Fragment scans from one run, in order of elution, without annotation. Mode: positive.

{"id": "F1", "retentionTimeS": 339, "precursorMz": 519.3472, "mz": [519.3498,184.0712,431.2367,117.0434], "intensity": [999,100,22,22]}

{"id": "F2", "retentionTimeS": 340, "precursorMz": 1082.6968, "mz": [288.1549,136.0761,416.2178,120.0809,440.2134,270.1451,129.1027,248.1245,230.1132,169.0978,398.2053,262.1177,422.2061,201.1193,147.0739,216.0970,173.1321,417.2105,376.1833,229.1141,283.1420,311.1354,287.1369,398.1741,251.1012,234.1220,400.2202,212.1036], "intensity": [999,906,860,745,562,350,319,310,307,286,203,179,176,173,166,158,154,151,146,141,141,136,133,129,129,127,125,124]}

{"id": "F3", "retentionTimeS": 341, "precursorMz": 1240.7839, "mz": [288.1539,416.2134,440.2126,120.0795,169.0959,136.0753,270.1458,248.1243,230.1158,289.1597,129.1009,398.2036,141.1013,417.2173,216.0979,219.1471,400.2183,191.1005,441.2184,147.0788,247.1484,377.1925,382.2119,412.2200,380.1674,585.7528,276.1361,574.2894], "intensity": [999,596,275,218,214,211,180,177,150,145,141,132,127,125,92,87,71,69,68,57,57,57,56,54,54,53,53,52]}

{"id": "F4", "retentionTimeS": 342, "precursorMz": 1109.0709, "mz": [416.2151,136.0755,120.0809,248.1222,440.2167,288.1553,216.0958,417.2225,129.1020,398.2056,147.0769,169.0971,230.1138,270.1469,184.0719,311.1710,262.1216,437.1974,311.1372,626.2902,283.1435,399.1938,141.1012,529.2604,287.1351,173.1270,276.1356,226.1207], "intensity": [999,460,448,436,322,321,234,213,208,207,185,180,161,159,139,131,123,121,108,106,101,99,98,94,93,92,89,87]}

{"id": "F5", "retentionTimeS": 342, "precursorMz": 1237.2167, "mz": [416.2147,288.1544,248.1260,440.2190,270.1446,136.0742,169.0979,398.1979,120.0793,141.1014,417.2111,289.1574,441.2162,147.0752,437.1858,400.2194,215.1387,247.1416,129.1051,399.2050,201.1282,422.2021,376.1878,187.1079,702.3406,311.1399,544.2711,271.1525], "intensity": [999,641,361,353,350,247,237,206,205,153,141,132,125,122,122,121,103,103,102,94,88,86,84,78,72,69,68,67]}

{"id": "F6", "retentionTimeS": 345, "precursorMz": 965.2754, "mz": [288.1570,136.0757,120.0797,169.0986,416.2158,216.0977,129.1015,173.1299,121.0837,201.1219,422.2118,440.2078,248.1216,270.1476,606.2802,283.1532,311.1429,398.2038,276.1338,254.1505,444.2238,529.2659,137.0801,235.1056,377.1869,289.1591,608.2639,379.1619], "intensity": [999,611,557,332,332,305,243,227,226,224,220,193,181,176,170,157,147,144,138,133,132,130,130,130,130,127,124,123]}

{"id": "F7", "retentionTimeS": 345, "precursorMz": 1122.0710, "mz": [416.2145,248.1244,136.0756,120.0807,147.0770,417.2147,398.2013,440.2080,130.0505,129.1019,270.1472,288.1541,702.3468,216.0985,230.1158,269.1230,381.1844,283.1463,223.1051,254.1489,544.2642,400.2197,201.1241,382.2090,300.1567,645.3159,234.1194,311.1402], "intensity": [999,410,375,261,254,224,215,209,185,159,152,137,132,119,113,110,105,104,103,94,90,84,79,75,73,73,72,68]}

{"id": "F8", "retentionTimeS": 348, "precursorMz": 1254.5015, "mz": [416.2115,248.1235,136.0755,417.2190,398.2047,440.2112,270.1425,147.0755,120.0779,129.1035,141.1011,169.0946,288.1555,311.1735,216.0972,269.1196,544.2715,230.1152,1242.3544,815.4250,130.1093,141.0648,702.3456,418.2107,119.0794,243.1438,556.2722,197.1332], "intensity": [999,300,239,231,210,206,200,159,141,99,99,95,86,84,82,70,61,61,60,58,52,51,50,50,49,48,48,47]}

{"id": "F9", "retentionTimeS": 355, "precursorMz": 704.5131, "mz": [184.0724,644.0098,159.1377,145.1204,203.1662,185.0719,205.1463,189.1483,184.0392,261.2046,89.0612,645.0294,124.9976,104.1076,120.0783,585.1255,221.1281,704.5154,643.9441,324.2527], "intensity": [999,214,195,158,136,97,78,73,67,64,62,56,51,49,48,48,47,46,44,43]}

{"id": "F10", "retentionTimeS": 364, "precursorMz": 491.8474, "mz": [184.0739,489.3412,490.3402,124.9987,185.0834,133.0841,104.1065,437.1818,145.1227,269.1763,89.0622,177.1076], "intensity": [999,664,241,79,56,48,39,37,36,35,31,30]}

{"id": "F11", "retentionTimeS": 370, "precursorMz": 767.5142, "mz": [767.5151,184.0736,185.0826,120.0815,129.1013,124.9980,341.3053,133.0604,186.0805,159.0909], "intensity": [999,606,30,29,26,23,20,19,19,18]}

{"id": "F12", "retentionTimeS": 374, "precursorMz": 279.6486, "mz": [184.0741,124.9999,216.9796,190.9626,104.1081,240.1017,181.0281,136.9332,172.9504,131.0033,198.9710,162.9471,180.9560,154.9429,166.0606,146.9975,228.9771,149.0134,199.0655,257.1067,112.9914,188.9240,98.9847,185.0573,165.0072,135.9233,110.9745,118.9223], "intensity": [999,516,364,319,315,234,210,205,150,122,117,113,112,104,97,91,84,79,77,75,74,71,69,67,64,62,58,56]}

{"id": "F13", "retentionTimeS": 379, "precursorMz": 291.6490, "mz": [184.0725,216.9799,104.1069,190.9647,172.9550,136.9313,198.9679,112.9909,124.9993,162.9475,180.9578,228.9798,154.9399,192.9586,240.1023,86.0921,118.9223,166.0627,163.0132,258.0354,185.0796,210.9677,244.0231,119.0842,167.0273,258.0140,181.0265,130.9987], "intensity": [999,648,424,299,240,216,190,188,171,162,149,126,108,107,99,98,93,88,84,74,72,67,66,64,62,62,58,54]}

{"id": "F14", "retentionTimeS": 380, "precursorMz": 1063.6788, "mz": [520.3431,544.3431,184.0743,545.3467,521.3464,104.1075,1063.6787,502.3323,542.3248,526.3326,546.3492,522.3493], "intensity": [999,948,457,263,257,218,217,51,50,45,44,43]}

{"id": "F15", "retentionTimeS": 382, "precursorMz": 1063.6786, "mz": [520.3434,544.3422,184.0750,104.1073,542.3295,521.3470,545.3478,1063.6799,483.2501,543.3248,526.3369,502.3291,546.3531,484.2551,522.3536,1061.6553,185.0749], "intensity": [999,939,639,422,333,274,268,152,137,106,67,63,52,43,36,35,33]}

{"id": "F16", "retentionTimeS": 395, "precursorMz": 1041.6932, "mz": [496.3426,546.3583,184.0741,547.3621,497.3455,104.1074,1041.6937,478.3302,528.3489,548.3624,498.3498], "intensity": [999,978,476,259,245,218,167,50,48,45,36]}

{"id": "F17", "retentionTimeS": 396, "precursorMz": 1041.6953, "mz": [184.0739,496.3413,546.3586,522.3567,544.3399,518.3284,497.3436,104.1080,547.3561,1041.6912,545.3542,459.2515,519.3255,485.2693,520.3375,498.3460,185.0767,528.3491,523.3605,478.3298,258.1104,146.9827,568.3441], "intensity": [999,666,582,214,199,185,151,139,100,93,83,75,61,57,56,51,51,46,43,34,32,32,31]}

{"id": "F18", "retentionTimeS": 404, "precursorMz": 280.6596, "mz": [184.0760,125.0023,190.9667,198.9700,216.9803,104.1085,172.9545,154.9438,180.9604,162.9491,112.9921,228.9807,136.9325,149.0123,185.0781,192.9592,210.9718,167.0237,244.0297,131.0008,105.1148,163.0229,93.0691,258.0474,222.0243,98.9858,102.9281,118.9220], "intensity": [999,334,303,292,284,281,251,249,204,193,184,177,162,145,102,85,82,80,74,69,68,58,51,47,46,45,45,43]}

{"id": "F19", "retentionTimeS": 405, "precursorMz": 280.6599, "mz": [184.0755,190.9674,149.0249,104.1045,198.9746,216.9834,112.9914,154.9435,136.9297,192.9577,172.9543,162.9508,228.9789,166.0690,125.0024,131.0020,210.9709,181.0316,244.0281,180.9606,240.0262,105.1115,107.0874,208.9801,185.0878,118.9236,86.0953,258.0494], "intensity": [999,682,619,350,305,298,290,231,211,156,149,135,118,102,98,87,84,83,80,77,77,74,72,65,59,58,56,56]}

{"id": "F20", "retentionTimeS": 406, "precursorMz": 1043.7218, "mz": [522.3632,184.0765,523.3674,104.1088,504.3531,524.3795,185.0798,544.3544,505.3570,485.2807,136.0820,503.3412,1043.7144,443.2551,502.3291,445.2751,546.3685,520.3416], "intensity": [999,584,329,222,82,72,62,57,43,39,37,37,35,35,33,32,31,30]}

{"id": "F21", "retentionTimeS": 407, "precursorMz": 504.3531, "mz": [445.2758,443.2635,104.1093,446.2808,146.9815,444.2604,504.3463,184.0770,337.2100,105.1178,89.0621,401.2403,289.1831,335.1711,447.2775,464.3556], "intensity": [999,439,241,221,95,87,85,74,55,43,41,37,36,33,33,31]}

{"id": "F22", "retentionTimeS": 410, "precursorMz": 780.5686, "mz": [184.0778,146.9845,597.4993,780.5681,721.4899,723.5020,575.5124,599.5067,722.5035,598.5014,502.3371,576.5269], "intensity": [999,300,149,131,110,71,68,62,61,56,32,31]}

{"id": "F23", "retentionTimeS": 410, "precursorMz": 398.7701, "mz": [337.2118,339.2272,184.0774,319.2027,338.2154,163.0185,331.2259,86.0968,313.2121,321.2183,125.0023,355.2223,162.9534,295.2045,357.2394,147.0056,340.2414,262.0347,340.2122,216.9834,181.0309,132.0843,264.2768,119.0216,111.0851,323.2078,360.2219,333.2634], "intensity": [999,297,274,243,192,175,165,127,124,100,94,84,74,58,47,47,44,42,42,40,36,36,35,35,34,32,32,31]}

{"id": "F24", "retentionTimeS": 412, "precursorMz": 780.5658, "mz": [184.0771,146.9848,597.4968,780.5715,721.4936,599.5148,598.5015,577.5244,723.5057,185.0791,575.5139,722.4997], "intensity": [999,319,127,97,92,57,49,48,46,44,40,33]}

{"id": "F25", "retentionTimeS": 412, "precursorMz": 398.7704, "mz": [337.2106,319.2036,339.2289,163.0166,331.2251,338.2141,184.0789,321.2129,355.2171,181.0310,125.0037,313.2090,340.2296,216.9793,164.0229,341.2098,320.2071,162.9908,295.2037,86.0962,135.0834,189.0496,203.0710,151.0194,314.2155,332.2219,133.0308,357.2355], "intensity": [999,431,340,285,263,187,171,113,95,87,75,70,69,65,65,56,55,54,50,50,46,46,45,42,39,39,38,37]}

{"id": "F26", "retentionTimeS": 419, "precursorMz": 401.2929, "mz": [337.2086,339.2235,163.0168,319.2008,184.0791,331.2184,338.2079,125.0008,313.2130,355.2165,86.0967,137.0025,320.2018,264.2701,340.2272,295.2001,355.9613,332.2218,343.2064,322.2104,242.1150,357.2319,87.1022,84.9553,314.2153,341.2341,364.2316,321.2115], "intensity": [999,412,349,259,255,186,161,138,124,113,103,94,93,92,77,72,68,67,57,56,52,52,47,46,46,46,45,44]}

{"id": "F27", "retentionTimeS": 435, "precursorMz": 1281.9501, "mz": [184.0755,524.3776,758.5792,759.5836,760.5920,525.3811,1281.9492,185.0786,104.1084,761.5989], "intensity": [999,477,305,144,143,113,108,53,49,44]}

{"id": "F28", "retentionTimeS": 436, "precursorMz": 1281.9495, "mz": [184.0755,524.3766,758.5783,760.5939,759.5812,525.3815,1281.9506,185.0778,761.5953,104.1073], "intensity": [999,408,259,122,121,103,77,68,41,37]}

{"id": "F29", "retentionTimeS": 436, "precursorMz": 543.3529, "mz": [487.2841,104.1087,184.0760,341.3078,146.9834,506.3687,488.2917,216.9845,240.1048,443.2577,334.9674], "intensity": [999,481,369,339,331,85,79,72,47,43,31]}

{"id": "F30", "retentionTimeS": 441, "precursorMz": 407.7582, "mz": [184.0756,163.0179,264.2742,125.0001,174.9896,189.0059,335.1692,334.1755,170.9958,243.0733,131.0049,95.0859,203.0181,169.0126,354.1991,181.0306,283.2687,313.2250,184.9898,352.1892,136.9998,177.0237,155.0204,123.0823,213.0090,337.1830,185.0127,333.1661], "intensity": [999,291,265,251,199,184,132,100,90,85,80,73,70,64,60,57,56,56,55,55,51,48,47,46,46,44,44,44]}

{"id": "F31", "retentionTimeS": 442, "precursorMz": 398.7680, "mz": [337.2087,319.2003,184.0763,339.2236,163.0182,331.2225,125.0013,338.2151,311.2953,340.2277,313.2101,321.2249,332.2204,264.2738,357.2361,295.1906,257.1128,216.9804,355.2177,165.0082,181.0254,162.9483,198.9690,179.0612,320.2042,312.3120,265.2730,146.9978], "intensity": [999,402,388,372,309,219,204,182,170,127,124,102,78,76,72,70,60,59,59,51,51,51,49,49,49,48,45,39]}

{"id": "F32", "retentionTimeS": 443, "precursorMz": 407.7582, "mz": [184.0750,163.0153,264.2689,125.0003,189.0069,174.9939,335.1718,181.0263,337.1609,185.0106,225.0395,184.0356,269.0931,200.9997,265.2777,191.0027,157.0193,336.1803,239.2356,102.0919,337.2074,146.9977,199.0240,219.0708,142.9812,190.0123,166.0668,151.0144], "intensity": [999,456,296,274,243,159,137,123,115,100,91,89,88,85,80,79,78,77,76,74,70,69,67,67,65,64,62,61]}

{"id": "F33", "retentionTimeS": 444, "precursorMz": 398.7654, "mz": [337.2087,319.1971,339.2257,331.2192,184.0778,163.0168,311.2921,313.2091,340.2325,320.1933,338.2076,125.0024,264.2771,216.9833,295.1995,357.2343,181.0288,180.9602,321.2134,136.9996,166.0616,86.1053,355.2200,322.2160,335.1823,358.2384,340.1958,227.0858], "intensity": [999,300,294,262,230,212,130,119,103,102,99,89,82,82,81,71,66,65,63,61,59,55,51,44,41,41,40,38]}

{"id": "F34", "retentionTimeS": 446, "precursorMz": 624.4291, "mz": [622.0360,540.0135,558.0226,477.9946,475.9992,455.9945], "intensity": [999,168,65,55,51,46]}

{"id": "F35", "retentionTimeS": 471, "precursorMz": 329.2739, "mz": [184.0759,236.2367,125.0044,95.0861,237.2402,264.2778,79.0514,163.1110,95.0522,236.2003], "intensity": [999,470,124,83,73,70,59,50,45,45]}

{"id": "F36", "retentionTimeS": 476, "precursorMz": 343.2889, "mz": [184.0753,264.2707,124.9991,185.0783,265.2727,184.0418,283.2595,81.0734,105.0740,82.0679,95.0707], "intensity": [999,554,202,160,83,69,64,61,53,49,49]}

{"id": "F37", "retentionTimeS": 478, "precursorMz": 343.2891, "mz": [184.0747,264.2730,125.0011,265.2767,185.0797,96.0813,266.2904,236.2391,283.2670], "intensity": [999,490,192,156,90,56,43,39,38]}

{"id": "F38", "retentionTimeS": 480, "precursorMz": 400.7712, "mz": [184.0746,337.2069,339.2231,163.0157,321.2113,125.0003,319.1959,185.0786,331.2219,117.9619,172.0299,313.2057,167.0350,357.2372,182.0114,256.0036,264.2687,94.0651,133.9764,213.0409,274.0037,355.2150,274.9846,234.9922,258.0014,171.0247,170.0175,208.0345], "intensity": [999,158,136,96,85,74,73,63,58,54,51,47,46,44,42,40,38,37,36,35,35,34,33,32,32,31,31,30]}

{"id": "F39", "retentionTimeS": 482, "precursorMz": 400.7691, "mz": [184.0752,125.0017,264.2701,337.2081,339.2273,104.1074,258.0091,256.0023,212.0356,262.2509,250.0583,185.0747,224.0659,140.9865,172.0289,240.0565,321.2104,121.1019,163.0161,236.0517,157.0174,273.9964,290.9981,313.2052,220.0289,153.0126,192.9888,227.0600], "intensity": [999,152,121,102,97,76,74,72,55,45,45,45,43,42,41,41,37,36,36,35,34,34,34,34,34,33,33,32]}

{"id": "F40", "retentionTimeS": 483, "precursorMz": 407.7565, "mz": [184.0767,264.2738,163.0173,125.0000,199.0259,181.0250,174.9927,185.0756,176.9891,185.0138,189.0097,191.0043,116.9850,183.0385,265.2760,239.0597,93.0717,156.9710,171.0340,203.0241,167.0055,170.9475,205.0238,157.0030,155.0023,94.0681,201.0172,142.9779], "intensity": [999,363,208,184,154,152,145,144,130,127,125,125,102,96,80,78,72,71,68,68,67,66,64,61,59,58,58,57]}

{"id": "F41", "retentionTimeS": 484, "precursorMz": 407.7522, "mz": [184.0759,264.2720,125.0004,163.0172,185.0137,142.9999,191.0017,189.0070,203.0226,174.9946,176.9880,187.0072,334.1691,335.1633,130.9983,239.0598,167.0022,171.0010,140.9867,337.1699,354.1954,183.0309,199.0263,213.0458,262.2551,181.0274,157.0152,201.0217], "intensity": [999,282,161,152,122,116,115,111,83,81,81,80,80,80,74,74,71,66,65,63,59,56,56,53,50,47,46,46]}

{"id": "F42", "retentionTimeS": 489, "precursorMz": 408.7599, "mz": [184.0751,163.0156,264.2692,189.0099,124.9980,190.9998,185.0098,203.0265,185.0754,181.0268,174.9907,171.0346,215.0057,86.0983,201.0129,194.9949,262.2533,98.9870,205.0289,334.1725,156.9845,186.9951,131.0006,178.9883,336.1837,199.0275,228.0572,201.0639], "intensity": [999,329,310,161,146,141,129,119,118,114,103,94,87,84,71,68,68,61,60,60,59,58,58,58,55,55,54,54]}

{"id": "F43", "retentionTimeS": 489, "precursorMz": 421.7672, "mz": [184.0737,163.0172,125.0006,189.0050,170.9968,185.0118,174.9906,203.0208,128.9852,199.0251,334.1638,126.0014,86.0974,176.9874,132.9996,131.0029,169.0139,102.0925,181.0169,161.0184,191.0039,153.0236,225.0416,273.9996,183.0378,337.1839,195.0077,155.0111], "intensity": [999,512,368,304,234,157,152,147,139,137,130,119,115,114,114,112,110,103,102,100,99,97,93,89,88,85,81,80]}

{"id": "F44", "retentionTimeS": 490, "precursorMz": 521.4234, "mz": [184.0753,104.1099,157.1049,159.1163,184.0499,465.3811,123.1188,185.0818,264.2705,79.0581,216.9817,125.0978,81.0731,369.2773,478.3332,124.9931,347.2958,121.1031,175.1097,215.1877,334.1714,503.4116,124.0881,95.0883,261.1907,483.3764,353.2659,201.1685], "intensity": [999,138,102,87,84,78,76,75,73,72,70,70,68,67,67,66,64,62,59,57,57,57,55,54,54,53,53,52]}

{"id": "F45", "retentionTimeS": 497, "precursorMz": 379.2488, "mz": [184.0769,260.2379,125.0011,232.2079,167.0113,275.9957,189.0068,274.9861,257.9984,263.2518,272.9925,238.0659,274.0185,206.1942,273.0229,167.0397,214.9383,228.0507,264.2747,183.0522,195.0297,213.0448,136.0897,185.0139,216.9427,184.0414,157.0133,200.0187], "intensity": [999,183,129,129,105,103,103,96,93,85,83,81,77,75,74,71,67,66,65,63,63,63,62,62,61,57,56,56]}

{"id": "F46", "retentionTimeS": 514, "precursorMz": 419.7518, "mz": [184.0748,163.0168,181.0290,125.0020,185.0116,140.9865,201.0115,189.0063,167.0026,358.1729,86.0983,165.0226,153.0230,205.0275,155.0017,131.0007,203.0213,143.0041,169.0172,223.0341,195.0282,159.0134,157.0181,213.0198,151.0077,191.0000,179.0159,109.1004], "intensity": [999,396,240,234,192,165,165,163,140,138,136,128,124,123,121,119,117,116,106,105,98,97,96,95,93,91,85,85]}

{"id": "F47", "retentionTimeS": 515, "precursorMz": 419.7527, "mz": [184.0743,163.0158,189.0093,125.0003,185.0142,155.0001,181.0331,169.0171,157.0164,86.0969,140.9843,183.0351,203.0257,205.0590,358.1715,142.9813,182.9986,195.0376,213.0219,143.0034,174.9923,231.0305,156.9958,154.9663,151.0051,209.0169,176.9913,177.0216], "intensity": [999,630,430,271,267,245,227,222,209,194,183,158,157,141,140,134,132,130,125,110,107,104,103,98,98,98,92,92]}

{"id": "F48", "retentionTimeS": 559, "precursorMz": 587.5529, "mz": [587.5519,299.1443,184.0772,558.0215,264.2652,301.1472,584.9763], "intensity": [999,39,29,20,15,12,11]}

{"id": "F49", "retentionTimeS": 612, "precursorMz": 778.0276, "mz": [146.9821,597.4878,184.0744,721.4818,598.4919,385.2769,575.5076,576.5097,263.2344,722.4899,147.1026,769.5112,465.2308,133.0852,149.1336,239.2397,721.3974,191.1316,199.0934,103.0788,177.1142,389.3033,577.5304,131.0844,101.0997,386.2855,599.5052,129.0923], "intensity": [999,798,735,399,252,251,243,168,143,140,102,91,90,84,81,77,75,68,68,64,64,63,61,61,60,59,59,58]}

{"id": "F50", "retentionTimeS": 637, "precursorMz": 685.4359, "mz": [685.4366], "intensity": [999]}

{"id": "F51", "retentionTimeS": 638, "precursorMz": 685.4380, "mz": [685.4395,675.1293], "intensity": [999,14]}

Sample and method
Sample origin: Homo sapiens
Mass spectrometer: maXis
This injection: material: plasma
Data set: S aureus infection biomarkers
